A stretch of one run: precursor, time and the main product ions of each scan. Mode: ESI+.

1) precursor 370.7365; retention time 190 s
80.0524 Th / 20
87.0423 Th / 16
89.0583 Th / 100
90.0614 Th / 5
102.0673 Th / 22
103.0370 Th / 26
103.0740 Th / 6
111.0715 Th / 6
124.0805 Th / 22
133.0845 Th / 77
134.0855 Th / 6
146.0942 Th / 9
155.0972 Th / 25
164.1024 Th / 5
177.1121 Th / 63
178.1134 Th / 9
199.1246 Th / 15
221.1393 Th / 21
243.1470 Th / 6
318.1935 Th / 5
362.2187 Th / 8
362.7272 Th / 5

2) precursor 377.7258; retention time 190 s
80.0525 Th / 27
87.0420 Th / 13
89.0588 Th / 100
102.0665 Th / 23
103.0371 Th / 58
103.0746 Th / 10
124.0789 Th / 20
131.0718 Th / 9
133.0847 Th / 96
134.0872 Th / 9
146.0941 Th / 8
147.0646 Th / 12
155.0971 Th / 25
177.1109 Th / 86
199.1238 Th / 33
221.1395 Th / 38
243.1496 Th / 27
265.1610 Th / 16
362.2218 Th / 48
362.7262 Th / 12
370.7386 Th / 8
376.1707 Th / 31

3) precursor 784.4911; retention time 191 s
87.0423 Th / 4
89.0586 Th / 25
107.0692 Th / 1
131.0693 Th / 3
132.0731 Th / 1
133.0845 Th / 36
134.0883 Th / 3
175.0944 Th / 3
177.1111 Th / 12
178.1172 Th / 3
219.1240 Th / 1
221.1371 Th / 2
265.1679 Th / 1
309.1837 Th / 1
767.4661 Th / 11
768.4699 Th / 8
769.4687 Th / 1
781.3711 Th / 2
782.3877 Th / 1
784.4913 Th / 100

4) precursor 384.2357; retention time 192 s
80.0535 Th / 17
87.0420 Th / 8
89.0581 Th / 100
90.0614 Th / 4
102.0667 Th / 18
103.0366 Th / 14
111.0715 Th / 3
124.0800 Th / 14
133.0846 Th / 83
134.0884 Th / 4
146.0933 Th / 10
155.0983 Th / 32
175.0962 Th / 4
177.1110 Th / 45
188.1018 Th / 3
190.1185 Th / 3
199.1235 Th / 10
221.1372 Th / 17
243.1508 Th / 3
263.1435 Th / 3
265.1655 Th / 7
353.2158 Th / 3

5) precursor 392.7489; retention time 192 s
80.0531 Th / 6
87.0422 Th / 11
89.0582 Th / 100
102.0674 Th / 8
103.0363 Th / 17
103.0747 Th / 5
124.0784 Th / 11
131.0691 Th / 6
133.0846 Th / 94
134.0874 Th / 7
144.0764 Th / 5
147.0648 Th / 5
155.0992 Th / 25
164.1015 Th / 6
177.1115 Th / 73
199.1235 Th / 24
221.1379 Th / 26
243.1507 Th / 8
265.1645 Th / 9
384.2340 Th / 25
384.7401 Th / 8
391.1925 Th / 9

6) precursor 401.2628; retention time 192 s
87.0423 Th / 9
89.0579 Th / 92
102.0659 Th / 15
103.0357 Th / 7
124.0804 Th / 12
133.0844 Th / 100
134.0867 Th / 7
144.0748 Th / 8
155.0986 Th / 15
166.0899 Th / 17
177.1103 Th / 57
199.1257 Th / 24
210.1142 Th / 7
221.1364 Th / 28
243.1508 Th / 17
265.1659 Th / 13
384.2363 Th / 82
384.7351 Th / 18
392.7492 Th / 16
393.2460 Th / 11
395.2261 Th / 16
399.2050 Th / 8

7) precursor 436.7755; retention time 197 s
80.0526 Th / 5
87.0436 Th / 21
89.0581 Th / 100
90.0630 Th / 4
102.0667 Th / 8
131.0694 Th / 8
133.0851 Th / 92
134.0896 Th / 7
135.0976 Th / 4
146.0936 Th / 10
155.0979 Th / 17
175.0942 Th / 6
177.1102 Th / 65
188.1011 Th / 12
199.1240 Th / 22
221.1369 Th / 41
243.1502 Th / 16
265.1597 Th / 9
283.1768 Th / 4
384.2451 Th / 4
428.2614 Th / 16
435.2216 Th / 33

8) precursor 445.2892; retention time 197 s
89.0584 Th / 96
102.0664 Th / 11
133.0848 Th / 100
144.0739 Th / 12
155.0979 Th / 8
166.0902 Th / 19
177.1117 Th / 54
178.1139 Th / 10
188.1034 Th / 13
199.1245 Th / 15
210.1143 Th / 12
221.1385 Th / 35
243.1500 Th / 24
254.1414 Th / 10
265.1654 Th / 19
428.2637 Th / 72
428.7647 Th / 19
436.7736 Th / 42
437.2753 Th / 18
439.2541 Th / 33
439.7577 Th / 12
443.2368 Th / 9

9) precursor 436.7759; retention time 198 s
87.0422 Th / 16
89.0581 Th / 94
102.0665 Th / 6
103.0372 Th / 33
103.0730 Th / 8
124.0806 Th / 12
131.0652 Th / 6
133.0845 Th / 100
134.0850 Th / 6
155.0977 Th / 16
166.0905 Th / 6
168.1059 Th / 10
175.0953 Th / 7
177.1105 Th / 58
199.1252 Th / 26
221.1382 Th / 37
235.1180 Th / 6
243.1505 Th / 15
265.1646 Th / 6
428.2595 Th / 17
428.7685 Th / 11
435.2097 Th / 11

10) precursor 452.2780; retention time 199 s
89.0576 Th / 100
102.0668 Th / 8
103.0368 Th / 47
133.0840 Th / 76
155.0975 Th / 14
177.1118 Th / 42
188.1054 Th / 24
191.0860 Th / 10
195.0919 Th / 10
199.1254 Th / 21
221.1390 Th / 45
235.1152 Th / 10
243.1503 Th / 20
254.1442 Th / 9
265.1639 Th / 14
435.2506 Th / 15
443.7661 Th / 25
444.2663 Th / 11
444.7802 Th / 9
450.1906 Th / 10
450.2415 Th / 94
450.7447 Th / 42

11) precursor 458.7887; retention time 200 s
80.0538 Th / 13
87.0422 Th / 16
89.0586 Th / 100
90.0630 Th / 7
102.0655 Th / 12
103.0356 Th / 6
124.0812 Th / 10
131.0694 Th / 7
133.0849 Th / 99
134.0882 Th / 7
146.0925 Th / 7
155.0991 Th / 9
177.1108 Th / 46
188.1057 Th / 7
199.1238 Th / 21
221.1376 Th / 20
239.1483 Th / 6
243.1530 Th / 17
265.1642 Th / 16
397.2419 Th / 5
450.2748 Th / 8
457.2311 Th / 20

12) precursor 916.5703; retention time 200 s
87.0416 Th / 10
89.0573 Th / 25
109.9156 Th / 4
131.0690 Th / 7
133.0846 Th / 69
134.0883 Th / 3
175.0956 Th / 6
177.0400 Th / 4
177.1115 Th / 13
221.1327 Th / 4
317.9265 Th / 5
321.9321 Th / 5
431.2137 Th / 4
441.2798 Th / 5
565.9695 Th / 6
583.2963 Th / 4
763.2319 Th / 4
789.9828 Th / 5
824.2048 Th / 4
899.5499 Th / 10
914.5076 Th / 6
916.5701 Th / 100

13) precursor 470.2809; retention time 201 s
87.0422 Th / 11
89.0585 Th / 95
133.0851 Th / 100
144.0759 Th / 11
155.0983 Th / 13
166.0907 Th / 31
177.1133 Th / 49
188.1027 Th / 25
199.1254 Th / 16
208.1373 Th / 8
210.1185 Th / 14
221.1362 Th / 20
232.1292 Th / 24
254.1404 Th / 14
298.1669 Th / 9
439.2484 Th / 10
450.2744 Th / 18
450.7766 Th / 20
458.7924 Th / 13
459.2928 Th / 24
461.2668 Th / 49
461.7687 Th / 26

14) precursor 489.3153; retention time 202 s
89.0586 Th / 79
133.0853 Th / 100
144.0767 Th / 11
166.0879 Th / 11
177.1112 Th / 51
188.1022 Th / 10
199.1236 Th / 15
210.1176 Th / 11
221.1368 Th / 31
232.1263 Th / 10
243.1519 Th / 16
254.1438 Th / 10
265.1634 Th / 13
276.1578 Th / 10
472.2912 Th / 33
472.7897 Th / 19
480.8013 Th / 54
481.3054 Th / 30
481.8073 Th / 12
483.2808 Th / 29
483.7833 Th / 10
487.2602 Th / 16

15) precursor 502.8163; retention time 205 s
87.0422 Th / 18
89.0581 Th / 86
90.0595 Th / 6
102.0699 Th / 8
124.0794 Th / 8
131.0706 Th / 6
133.0841 Th / 100
155.0966 Th / 6
166.0873 Th / 10
177.1106 Th / 46
178.1162 Th / 6
199.1253 Th / 9
219.1186 Th / 6
221.1378 Th / 44
243.1505 Th / 11
265.1633 Th / 13
283.1772 Th / 7
353.2196 Th / 7
397.2462 Th / 7
494.3010 Th / 14
501.2568 Th / 23
502.8205 Th / 7

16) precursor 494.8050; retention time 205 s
80.0539 Th / 17
87.0437 Th / 10
89.0579 Th / 100
102.0664 Th / 13
103.0394 Th / 11
124.0797 Th / 6
131.0687 Th / 5
133.0835 Th / 75
134.0878 Th / 9
146.0905 Th / 7
155.0975 Th / 15
166.0909 Th / 6
168.1026 Th / 7
177.1113 Th / 56
179.1180 Th / 5
199.1242 Th / 26
221.1397 Th / 13
239.1469 Th / 5
243.1499 Th / 10
244.1619 Th / 6
265.1647 Th / 6
492.2644 Th / 6

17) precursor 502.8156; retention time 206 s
80.0532 Th / 9
87.0423 Th / 10
89.0585 Th / 100
90.0609 Th / 9
102.0660 Th / 13
103.0356 Th / 16
117.0869 Th / 7
131.0696 Th / 7
133.0847 Th / 96
147.0684 Th / 8
155.0981 Th / 15
164.1044 Th / 6
175.1001 Th / 12
177.1111 Th / 59
199.1253 Th / 18
221.1376 Th / 41
239.1164 Th / 5
265.1619 Th / 19
441.2586 Th / 6
450.2745 Th / 5
494.3035 Th / 6
501.2579 Th / 12

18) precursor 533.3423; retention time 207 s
89.0584 Th / 100
124.0793 Th / 11
133.0851 Th / 95
155.0977 Th / 10
166.0890 Th / 10
177.1121 Th / 51
199.1281 Th / 11
210.1169 Th / 15
221.1371 Th / 33
232.1298 Th / 13
243.1488 Th / 10
265.1644 Th / 12
274.1743 Th / 11
516.3159 Th / 21
516.8163 Th / 20
517.3178 Th / 10
524.8273 Th / 95
525.3330 Th / 51
525.8325 Th / 25
527.3039 Th / 37
527.8047 Th / 15
533.3384 Th / 33

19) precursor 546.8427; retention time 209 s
87.0421 Th / 12
89.0583 Th / 91
90.0624 Th / 7
102.0677 Th / 12
124.0825 Th / 10
133.0842 Th / 100
155.0984 Th / 14
166.0901 Th / 8
175.0908 Th / 9
177.1107 Th / 45
199.1253 Th / 15
210.1134 Th / 7
221.1375 Th / 42
230.1508 Th / 9
243.1518 Th / 29
265.1661 Th / 16
287.1774 Th / 7
296.1979 Th / 6
538.3336 Th / 14
538.8303 Th / 9
545.2952 Th / 12
546.8396 Th / 17

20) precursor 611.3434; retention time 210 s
79.0533 Th / 8
89.0561 Th / 15
177.1090 Th / 8
180.1034 Th / 13
283.1540 Th / 8
285.1584 Th / 12
289.1543 Th / 14
343.1729 Th / 24
344.1718 Th / 88
345.1779 Th / 15
361.1736 Th / 9
466.2342 Th / 18
467.2297 Th / 11
468.2495 Th / 85
469.2502 Th / 46
470.2500 Th / 11
533.3031 Th / 8
591.3163 Th / 20
593.3327 Th / 61
594.3373 Th / 10
609.3306 Th / 13
611.3453 Th / 100

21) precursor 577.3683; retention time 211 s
89.0579 Th / 46
124.0787 Th / 13
133.0844 Th / 74
134.0875 Th / 8
177.1106 Th / 36
188.1004 Th / 10
221.1366 Th / 21
232.1271 Th / 14
243.1524 Th / 10
265.1642 Th / 15
274.1813 Th / 12
309.1936 Th / 7
317.7037 Th / 8
560.3433 Th / 16
560.8445 Th / 11
568.8542 Th / 100
569.3582 Th / 53
569.8576 Th / 28
571.3337 Th / 34
571.8367 Th / 17
575.2756 Th / 8
577.3699 Th / 64

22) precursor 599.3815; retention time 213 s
80.0546 Th / 14
89.0582 Th / 100
124.0851 Th / 17
133.0846 Th / 71
146.0931 Th / 11
155.0982 Th / 14
175.0929 Th / 11
177.1113 Th / 66
188.1010 Th / 15
219.1224 Th / 10
221.1354 Th / 21
232.1265 Th / 16
265.1631 Th / 13
582.3604 Th / 12
590.8682 Th / 95
591.3710 Th / 57
591.8722 Th / 32
592.3677 Th / 13
593.3474 Th / 50
593.8400 Th / 32
594.3488 Th / 12
599.3796 Th / 86

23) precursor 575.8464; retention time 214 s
87.0424 Th / 22
89.0575 Th / 100
103.0399 Th / 57
107.0700 Th / 16
131.0663 Th / 15
133.0833 Th / 87
155.0987 Th / 24
168.1013 Th / 14
177.1100 Th / 46
191.0847 Th / 17
205.0180 Th / 13
219.1219 Th / 15
239.1798 Th / 15
271.0732 Th / 13
324.6913 Th / 15
328.6523 Th / 15
405.7770 Th / 16
429.2282 Th / 14
568.8514 Th / 18
569.3606 Th / 31
569.8505 Th / 19
574.2988 Th / 32

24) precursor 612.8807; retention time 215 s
87.0451 Th / 9
89.0587 Th / 91
124.0801 Th / 8
133.0846 Th / 100
175.0944 Th / 11
177.1121 Th / 46
194.0834 Th / 9
199.1176 Th / 9
221.1378 Th / 28
243.1427 Th / 8
265.1605 Th / 15
295.6925 Th / 11
343.1633 Th / 11
344.1706 Th / 25
468.2450 Th / 47
469.2508 Th / 16
593.3356 Th / 34
594.3368 Th / 9
604.3708 Th / 8
609.3541 Th / 8
609.8527 Th / 9
611.3411 Th / 36

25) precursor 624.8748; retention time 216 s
89.0584 Th / 19
133.0848 Th / 20
144.0761 Th / 3
177.1116 Th / 9
210.1178 Th / 2
221.1396 Th / 6
245.9361 Th / 4
393.9674 Th / 3
475.9929 Th / 4
477.9903 Th / 4
540.0052 Th / 5
612.8844 Th / 7
613.3824 Th / 9
615.3609 Th / 5
615.8581 Th / 5
616.3751 Th / 2
621.3981 Th / 8
621.8989 Th / 9
622.0294 Th / 100
622.3935 Th / 2
623.0338 Th / 19
624.8687 Th / 5

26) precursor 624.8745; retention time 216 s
89.0583 Th / 21
124.0796 Th / 3
131.0691 Th / 3
133.0848 Th / 19
177.1094 Th / 11
199.1203 Th / 3
221.1353 Th / 4
243.1496 Th / 4
269.9340 Th / 4
292.9241 Th / 4
393.9640 Th / 4
477.9871 Th / 6
540.0073 Th / 11
612.8813 Th / 6
613.3849 Th / 7
615.3556 Th / 6
615.8551 Th / 4
621.3945 Th / 5
621.8968 Th / 8
622.0284 Th / 100
623.0324 Th / 18
624.8753 Th / 3

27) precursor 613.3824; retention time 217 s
89.0580 Th / 100
90.0597 Th / 17
103.0364 Th / 12
124.0806 Th / 11
127.0312 Th / 12
133.0830 Th / 71
134.0904 Th / 18
145.0426 Th / 20
175.0967 Th / 13
177.1075 Th / 48
188.0980 Th / 12
221.1411 Th / 45
243.1491 Th / 32
295.6860 Th / 11
447.6853 Th / 14
468.2397 Th / 13
513.2777 Th / 15
572.3549 Th / 20
594.3372 Th / 15
610.3695 Th / 10
611.2769 Th / 10
611.3262 Th / 25

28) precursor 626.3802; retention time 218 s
80.0543 Th / 10
87.0416 Th / 15
89.0580 Th / 71
103.0351 Th / 15
117.9880 Th / 9
133.0832 Th / 85
157.0843 Th / 10
177.1121 Th / 53
199.0954 Th / 10
199.1221 Th / 13
210.1200 Th / 12
221.1359 Th / 30
229.9196 Th / 9
232.1259 Th / 9
243.1518 Th / 27
244.1588 Th / 11
468.2428 Th / 9
616.3538 Th / 9
623.0286 Th / 100
623.8763 Th / 26
624.0351 Th / 28
624.3756 Th / 11

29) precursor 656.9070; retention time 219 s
89.0588 Th / 59
102.0684 Th / 13
124.0807 Th / 23
131.0688 Th / 11
133.0846 Th / 100
166.0895 Th / 14
175.1001 Th / 16
177.1109 Th / 33
221.1381 Th / 42
243.1570 Th / 17
265.1642 Th / 33
284.1541 Th / 10
295.6931 Th / 13
298.1690 Th / 10
307.1677 Th / 12
317.7039 Th / 10
353.2218 Th / 18
383.7475 Th / 12
397.2380 Th / 14
653.8688 Th / 11
654.3906 Th / 14
656.9122 Th / 50

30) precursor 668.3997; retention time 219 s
87.0433 Th / 15
89.0581 Th / 87
90.0615 Th / 10
133.0845 Th / 89
144.0758 Th / 11
149.0205 Th / 10
159.1034 Th / 8
177.1111 Th / 63
221.1369 Th / 27
283.1693 Th / 7
353.2188 Th / 7
648.3914 Th / 7
656.9040 Th / 68
657.4139 Th / 42
657.9186 Th / 14
659.3965 Th / 17
659.8736 Th / 18
660.8818 Th / 7
665.4231 Th / 85
665.9266 Th / 100
666.4313 Th / 28
668.4005 Th / 75

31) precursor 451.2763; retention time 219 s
80.0529 Th / 12
87.0411 Th / 12
89.0578 Th / 100
102.0656 Th / 22
124.0780 Th / 31
133.0845 Th / 98
144.0736 Th / 28
146.0939 Th / 17
155.0950 Th / 11
166.0914 Th / 46
177.1119 Th / 56
188.1037 Th / 38
190.1189 Th / 11
199.0905 Th / 14
199.1197 Th / 14
210.1149 Th / 21
219.1146 Th / 16
221.1378 Th / 39
265.1636 Th / 15
276.1557 Th / 23
295.6978 Th / 12
440.2620 Th / 18

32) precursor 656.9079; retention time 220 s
87.0401 Th / 14
89.0582 Th / 100
117.0940 Th / 12
124.0813 Th / 13
133.0869 Th / 83
177.1102 Th / 31
221.1343 Th / 13
222.1400 Th / 14
239.1265 Th / 8
239.1513 Th / 9
243.1459 Th / 10
265.1684 Th / 10
291.1653 Th / 11
295.6906 Th / 14
312.1880 Th / 8
612.8679 Th / 10
648.3965 Th / 13
649.3568 Th / 10
653.8829 Th / 9
654.3625 Th / 8
655.3496 Th / 59
656.9149 Th / 36

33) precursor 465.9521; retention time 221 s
89.0586 Th / 56
102.0694 Th / 8
133.0838 Th / 100
143.0674 Th / 5
144.0760 Th / 8
149.0820 Th / 6
155.0967 Th / 15
166.0905 Th / 27
175.0875 Th / 9
177.1114 Th / 70
188.1015 Th / 11
190.0996 Th / 8
199.1275 Th / 8
210.1168 Th / 22
221.1347 Th / 14
243.1475 Th / 14
254.1434 Th / 14
265.1626 Th / 11
309.1936 Th / 8
353.2137 Th / 6
375.2202 Th / 6
390.9902 Th / 5

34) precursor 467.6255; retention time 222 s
80.0530 Th / 16
87.0409 Th / 20
89.0579 Th / 100
102.0663 Th / 24
106.9148 Th / 9
111.0722 Th / 11
124.0789 Th / 38
131.0692 Th / 13
133.0860 Th / 89
144.0760 Th / 14
146.0920 Th / 11
155.0992 Th / 25
166.0911 Th / 13
177.1104 Th / 42
188.1017 Th / 16
199.1270 Th / 13
215.1267 Th / 55
221.1373 Th / 39
222.1422 Th / 9
435.2308 Th / 10
435.2620 Th / 10
438.2371 Th / 9

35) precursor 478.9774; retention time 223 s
80.0526 Th / 20
87.0410 Th / 8
89.0574 Th / 100
102.0668 Th / 17
124.0798 Th / 42
131.0790 Th / 6
133.0843 Th / 91
134.0891 Th / 16
146.0903 Th / 15
155.0978 Th / 26
164.1041 Th / 7
168.1088 Th / 23
177.1113 Th / 64
186.0990 Th / 10
188.0996 Th / 9
195.0875 Th / 7
199.1227 Th / 9
221.1356 Th / 24
243.1510 Th / 24
309.1922 Th / 9
476.2588 Th / 11
477.2709 Th / 7

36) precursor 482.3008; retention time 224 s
80.0534 Th / 15
87.0419 Th / 6
89.0581 Th / 82
102.0664 Th / 9
124.0804 Th / 15
133.0843 Th / 100
134.0857 Th / 9
144.0766 Th / 15
146.0919 Th / 17
155.0970 Th / 25
166.0904 Th / 15
168.1057 Th / 11
177.1113 Th / 75
188.1040 Th / 16
199.1279 Th / 19
219.1221 Th / 11
221.1373 Th / 35
232.1304 Th / 6
243.1547 Th / 10
254.1455 Th / 11
265.1671 Th / 9
283.1705 Th / 8

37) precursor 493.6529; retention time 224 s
80.0548 Th / 14
87.0427 Th / 11
89.0578 Th / 79
117.0898 Th / 11
133.0839 Th / 100
134.0854 Th / 10
144.0720 Th / 11
146.0935 Th / 18
155.0982 Th / 37
166.0897 Th / 23
177.1119 Th / 55
188.1019 Th / 33
199.1275 Th / 23
210.1161 Th / 21
221.1387 Th / 39
254.1367 Th / 26
283.1777 Th / 10
396.3248 Th / 36
414.3404 Th / 34
415.3358 Th / 19
476.9596 Th / 15
482.9757 Th / 10

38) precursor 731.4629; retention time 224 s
89.0582 Th / 48
102.0672 Th / 7
133.0847 Th / 36
155.0972 Th / 15
177.1126 Th / 10
181.1249 Th / 8
221.1375 Th / 13
265.1241 Th / 7
287.1495 Th / 7
287.1726 Th / 8
298.1662 Th / 13
326.1564 Th / 7
393.2558 Th / 10
410.1516 Th / 7
436.2649 Th / 7
493.5863 Th / 8
710.0510 Th / 8
714.4272 Th / 19
722.9527 Th / 52
725.4252 Th / 13
729.3993 Th / 8
731.4626 Th / 100

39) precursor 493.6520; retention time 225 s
80.0526 Th / 13
87.0425 Th / 22
89.0577 Th / 100
102.0664 Th / 24
124.0822 Th / 20
131.0686 Th / 7
133.0611 Th / 8
133.0849 Th / 94
134.0897 Th / 9
146.0932 Th / 21
155.0978 Th / 32
164.1051 Th / 7
168.1065 Th / 11
177.1098 Th / 61
188.1085 Th / 9
199.1256 Th / 22
215.1300 Th / 10
219.1154 Th / 9
221.1339 Th / 48
243.1459 Th / 11
265.1663 Th / 17
276.1705 Th / 8

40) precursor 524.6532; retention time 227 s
80.0529 Th / 27
87.0410 Th / 20
89.0571 Th / 100
95.8583 Th / 12
124.0799 Th / 26
131.0717 Th / 13
133.0849 Th / 78
134.0893 Th / 19
139.0731 Th / 13
144.0754 Th / 24
177.1116 Th / 98
188.1057 Th / 14
199.1229 Th / 23
210.1170 Th / 24
221.1394 Th / 49
252.1659 Th / 12
254.1397 Th / 19
256.1658 Th / 13
265.1671 Th / 16
276.1498 Th / 11
298.1736 Th / 25
519.3063 Th / 11

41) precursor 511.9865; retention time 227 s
89.0588 Th / 100
90.0613 Th / 20
124.0750 Th / 15
133.0838 Th / 61
146.0934 Th / 13
155.0955 Th / 10
166.0872 Th / 35
168.1043 Th / 11
175.0970 Th / 9
177.1115 Th / 37
189.1224 Th / 10
191.0914 Th / 10
199.0953 Th / 8
210.1143 Th / 11
215.1280 Th / 61
216.1314 Th / 18
221.1376 Th / 25
265.1610 Th / 10
309.1886 Th / 11
394.2350 Th / 8
481.2602 Th / 8
497.2944 Th / 12

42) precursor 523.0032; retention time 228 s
80.0534 Th / 26
89.0586 Th / 90
102.0658 Th / 27
111.0707 Th / 7
124.0798 Th / 23
131.0682 Th / 7
133.0845 Th / 100
134.0892 Th / 13
146.0943 Th / 20
155.0977 Th / 35
166.0918 Th / 8
177.1120 Th / 59
188.1095 Th / 10
199.1251 Th / 11
221.1369 Th / 18
232.1274 Th / 9
243.1525 Th / 10
265.1694 Th / 9
267.8484 Th / 6
287.1602 Th / 7
327.1916 Th / 7
520.3160 Th / 6

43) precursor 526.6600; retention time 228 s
89.0575 Th / 83
90.0622 Th / 9
102.0683 Th / 12
124.0799 Th / 8
133.0847 Th / 100
134.0879 Th / 11
144.0742 Th / 10
155.0964 Th / 31
166.0883 Th / 11
177.1107 Th / 68
188.1014 Th / 10
199.1248 Th / 24
210.1128 Th / 9
215.1292 Th / 27
221.1378 Th / 43
232.1297 Th / 18
243.1528 Th / 17
254.1392 Th / 10
265.1531 Th / 11
276.1588 Th / 9
353.2072 Th / 8
520.6405 Th / 9

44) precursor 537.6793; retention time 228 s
80.0521 Th / 22
87.0414 Th / 14
89.0583 Th / 100
102.0667 Th / 18
117.0879 Th / 12
133.0835 Th / 90
134.0870 Th / 11
155.0992 Th / 21
166.0894 Th / 11
175.0907 Th / 9
177.1129 Th / 57
188.1014 Th / 24
199.1246 Th / 21
215.1258 Th / 14
221.1370 Th / 17
232.1313 Th / 9
287.1615 Th / 9
301.8426 Th / 10
315.2035 Th / 10
320.6799 Th / 11
526.9970 Th / 10
527.9911 Th / 10

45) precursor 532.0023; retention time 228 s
80.0534 Th / 39
87.0420 Th / 11
89.0577 Th / 94
103.0378 Th / 16
117.0891 Th / 15
124.0785 Th / 26
133.0838 Th / 100
134.0895 Th / 10
155.0987 Th / 21
159.0049 Th / 10
175.0767 Th / 9
177.1130 Th / 71
188.1028 Th / 19
199.1257 Th / 16
212.1496 Th / 12
216.1307 Th / 13
221.1351 Th / 49
222.1404 Th / 10
457.7984 Th / 10
460.8445 Th / 9
490.7506 Th / 10
530.3526 Th / 14

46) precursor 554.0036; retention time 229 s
89.0578 Th / 95
102.0683 Th / 14
124.0772 Th / 13
133.0865 Th / 94
155.0969 Th / 13
166.0916 Th / 15
177.1102 Th / 100
195.1179 Th / 14
199.1238 Th / 36
210.1147 Th / 18
215.1266 Th / 71
219.1206 Th / 18
221.1360 Th / 51
243.1478 Th / 24
254.1351 Th / 18
257.8156 Th / 14
265.1554 Th / 16
300.1905 Th / 18
303.1804 Th / 16
309.1921 Th / 22
391.1902 Th / 14
548.3216 Th / 16

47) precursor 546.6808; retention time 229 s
80.0535 Th / 21
89.0577 Th / 94
102.0690 Th / 17
113.0604 Th / 15
115.0743 Th / 15
133.0844 Th / 100
155.0971 Th / 15
164.1047 Th / 9
166.0875 Th / 24
175.0958 Th / 11
177.1118 Th / 68
186.1163 Th / 9
188.1042 Th / 12
221.1395 Th / 51
233.0682 Th / 16
243.1519 Th / 28
265.1558 Th / 9
309.1905 Th / 14
392.9604 Th / 10
485.2946 Th / 10
491.2638 Th / 10
538.9765 Th / 10

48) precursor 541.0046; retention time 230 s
80.0532 Th / 14
87.0447 Th / 10
89.0585 Th / 100
102.0669 Th / 13
117.0864 Th / 10
124.0847 Th / 16
133.0842 Th / 68
146.0930 Th / 27
155.0989 Th / 16
177.1124 Th / 61
188.1072 Th / 16
199.1274 Th / 23
215.1268 Th / 35
221.1394 Th / 39
222.1387 Th / 12
235.8047 Th / 10
243.1462 Th / 14
252.1634 Th / 12
254.1479 Th / 14
265.1635 Th / 19
448.1724 Th / 10
498.4951 Th / 10

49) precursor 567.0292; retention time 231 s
80.0531 Th / 28
87.0416 Th / 13
89.0583 Th / 90
102.0670 Th / 10
124.0784 Th / 20
133.0852 Th / 100
144.0788 Th / 14
155.1001 Th / 25
161.0634 Th / 8
166.0891 Th / 9
168.1067 Th / 8
175.0971 Th / 10
177.1113 Th / 48
199.1238 Th / 16
221.1347 Th / 10
243.1483 Th / 25
265.1603 Th / 14
276.1528 Th / 8
556.0061 Th / 10
563.3240 Th / 10
564.3046 Th / 9
565.3149 Th / 10

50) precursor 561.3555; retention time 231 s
80.0546 Th / 17
87.0414 Th / 19
89.0577 Th / 73
113.0609 Th / 18
124.0807 Th / 18
133.0827 Th / 100
144.0794 Th / 18
166.0894 Th / 19
168.0926 Th / 17
177.1090 Th / 26
199.1260 Th / 40
215.1287 Th / 90
216.1341 Th / 18
221.1351 Th / 26
232.1332 Th / 18
243.1456 Th / 28
291.2042 Th / 17
543.3614 Th / 17
557.6734 Th / 27
558.2459 Th / 17
559.2574 Th / 17
559.3546 Th / 40

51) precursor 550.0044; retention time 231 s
80.0520 Th / 11
87.0421 Th / 17
89.0587 Th / 55
102.0676 Th / 26
117.0728 Th / 8
131.0721 Th / 10
133.0839 Th / 100
146.0940 Th / 7
155.0971 Th / 40
166.0937 Th / 8
168.1087 Th / 14
173.1093 Th / 11
175.0960 Th / 13
177.1125 Th / 70
178.1135 Th / 13
199.1251 Th / 14
212.1393 Th / 7
232.1245 Th / 9
235.1018 Th / 7
283.1765 Th / 12
309.1981 Th / 11
547.3331 Th / 12

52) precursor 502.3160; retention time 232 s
81.0320 Th / 4
133.0674 Th / 4
143.0353 Th / 3
159.0594 Th / 3
173.1202 Th / 3
177.1093 Th / 3
193.1202 Th / 3
340.2185 Th / 4
343.1584 Th / 3
413.2386 Th / 3
437.1955 Th / 3
447.1556 Th / 3
456.3174 Th / 52
457.3100 Th / 12
458.3189 Th / 4
466.3163 Th / 3
477.0548 Th / 3
481.2262 Th / 3
484.3026 Th / 6
485.3086 Th / 3
499.2893 Th / 4
502.3170 Th / 100

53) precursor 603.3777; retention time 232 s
89.0559 Th / 8
101.0616 Th / 5
115.0740 Th / 5
125.0985 Th / 7
133.0862 Th / 17
177.1125 Th / 13
197.1173 Th / 6
215.1274 Th / 100
216.1286 Th / 19
259.1557 Th / 21
285.1631 Th / 5
303.1819 Th / 24
304.1909 Th / 6
347.2099 Th / 8
391.2343 Th / 8
567.3322 Th / 22
568.3371 Th / 6
569.3514 Th / 5
585.3045 Th / 5
585.3461 Th / 19
586.3608 Th / 11
603.3776 Th / 26

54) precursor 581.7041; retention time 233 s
80.0535 Th / 16
89.0576 Th / 87
102.0663 Th / 31
124.0808 Th / 23
133.0845 Th / 100
155.0969 Th / 28
168.0990 Th / 13
177.1093 Th / 57
178.1104 Th / 10
188.1023 Th / 11
199.1285 Th / 10
221.1335 Th / 20
232.1248 Th / 10
243.1552 Th / 16
256.1601 Th / 14
265.1654 Th / 17
276.1563 Th / 11
287.1827 Th / 11
576.0323 Th / 10
576.3646 Th / 17
578.0220 Th / 11
578.3542 Th / 9

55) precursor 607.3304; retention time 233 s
81.0702 Th / 6
89.0601 Th / 7
102.0663 Th / 12
125.0659 Th / 6
133.0836 Th / 15
168.0965 Th / 10
177.1130 Th / 10
210.1144 Th / 6
215.1247 Th / 7
216.1418 Th / 7
259.1413 Th / 9
317.1447 Th / 10
528.0866 Th / 7
569.3220 Th / 6
570.3535 Th / 6
583.3353 Th / 7
592.2932 Th / 7
597.8391 Th / 8
599.3477 Th / 7
604.3739 Th / 16
604.4155 Th / 10
607.3320 Th / 100

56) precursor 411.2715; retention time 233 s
89.0577 Th / 7
96.0769 Th / 6
169.1283 Th / 6
199.1023 Th / 6
199.1301 Th / 9
215.1085 Th / 6
250.9322 Th / 6
265.0790 Th / 6
283.0888 Th / 9
304.1720 Th / 6
319.1046 Th / 7
320.8687 Th / 6
323.0699 Th / 7
335.0935 Th / 7
351.2449 Th / 7
375.2462 Th / 7
383.0016 Th / 7
391.1757 Th / 9
395.1782 Th / 8
409.0938 Th / 7
409.2591 Th / 16
411.2696 Th / 100

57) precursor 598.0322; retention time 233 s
80.0544 Th / 14
87.0396 Th / 11
89.0581 Th / 100
90.0642 Th / 12
117.0924 Th / 12
133.0851 Th / 70
134.0908 Th / 21
142.0889 Th / 12
168.1070 Th / 12
177.1113 Th / 70
188.1033 Th / 14
199.1269 Th / 24
210.1142 Th / 18
215.1277 Th / 41
221.1383 Th / 34
250.8307 Th / 11
256.1602 Th / 12
265.1612 Th / 24
295.6905 Th / 11
592.6983 Th / 18
595.3140 Th / 13
598.0399 Th / 27

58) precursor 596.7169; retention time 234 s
80.0543 Th / 13
87.0422 Th / 12
89.0579 Th / 99
90.0638 Th / 9
124.0798 Th / 22
133.0838 Th / 100
155.0977 Th / 20
164.1052 Th / 12
166.0886 Th / 13
168.1034 Th / 9
175.0958 Th / 12
177.1115 Th / 76
208.1449 Th / 10
215.1259 Th / 10
221.1344 Th / 43
243.1513 Th / 17
251.1481 Th / 9
265.1633 Th / 14
470.2629 Th / 9
568.5282 Th / 10
587.3421 Th / 9
593.3472 Th / 17

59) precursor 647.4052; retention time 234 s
89.0594 Th / 15
109.0989 Th / 4
125.0953 Th / 3
133.0834 Th / 13
134.0871 Th / 4
169.1189 Th / 3
177.1108 Th / 4
215.1270 Th / 100
216.1316 Th / 10
241.1396 Th / 4
258.7300 Th / 3
259.1520 Th / 16
287.8369 Th / 3
303.1782 Th / 15
304.1817 Th / 4
347.2062 Th / 6
567.3329 Th / 5
611.3624 Th / 4
612.3693 Th / 4
629.3776 Th / 20
645.3606 Th / 5
647.4058 Th / 37

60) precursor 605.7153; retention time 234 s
80.0533 Th / 12
87.0416 Th / 32
89.0578 Th / 100
117.0881 Th / 15
124.0797 Th / 12
133.0849 Th / 84
166.0889 Th / 14
177.1098 Th / 61
188.0998 Th / 20
215.1250 Th / 43
221.1358 Th / 19
228.9701 Th / 12
232.1304 Th / 23
233.7909 Th / 12
243.1523 Th / 24
265.1634 Th / 12
345.0563 Th / 13
387.2675 Th / 13
459.2925 Th / 13
570.3206 Th / 14
579.2030 Th / 13
599.3641 Th / 12

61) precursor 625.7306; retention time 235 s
89.0580 Th / 24
133.0852 Th / 13
188.1000 Th / 5
215.1282 Th / 9
221.1376 Th / 6
244.9253 Th / 5
245.9340 Th / 8
247.9307 Th / 5
248.9190 Th / 6
266.1703 Th / 5
268.9236 Th / 5
288.9262 Th / 6
291.1674 Th / 6
292.1671 Th / 5
331.9539 Th / 8
351.9572 Th / 8
455.9824 Th / 9
477.9882 Th / 7
540.0078 Th / 11
622.0305 Th / 100
623.0302 Th / 63
624.0342 Th / 7

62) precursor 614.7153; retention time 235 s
87.0422 Th / 16
89.0586 Th / 75
102.0660 Th / 9
124.0800 Th / 18
133.0443 Th / 11
133.0840 Th / 100
177.1102 Th / 49
178.1119 Th / 17
190.1118 Th / 9
215.1293 Th / 19
221.1331 Th / 26
254.1446 Th / 15
283.1652 Th / 16
306.1998 Th / 10
329.8198 Th / 11
393.2147 Th / 9
441.2448 Th / 14
530.2965 Th / 10
535.3226 Th / 9
600.0389 Th / 9
607.6281 Th / 10
611.9841 Th / 14

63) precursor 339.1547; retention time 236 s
145.1083 Th / 10
145.1286 Th / 7
159.0428 Th / 7
159.0804 Th / 7
185.1351 Th / 8
200.0976 Th / 8
201.0975 Th / 10
221.2480 Th / 8
222.8903 Th / 7
227.1616 Th / 6
233.0719 Th / 6
246.1275 Th / 9
248.0579 Th / 6
248.1011 Th / 9
264.9894 Th / 6
271.0256 Th / 9
279.2096 Th / 6
285.1237 Th / 9
305.1532 Th / 10
314.6920 Th / 7
337.1040 Th / 8
339.1558 Th / 100

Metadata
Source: Homo sapiens
Mass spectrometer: maXis impact HD
Run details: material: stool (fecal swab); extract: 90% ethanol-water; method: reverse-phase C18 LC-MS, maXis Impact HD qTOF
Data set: American Gut Phase 1 - Metabolomics
MassIVE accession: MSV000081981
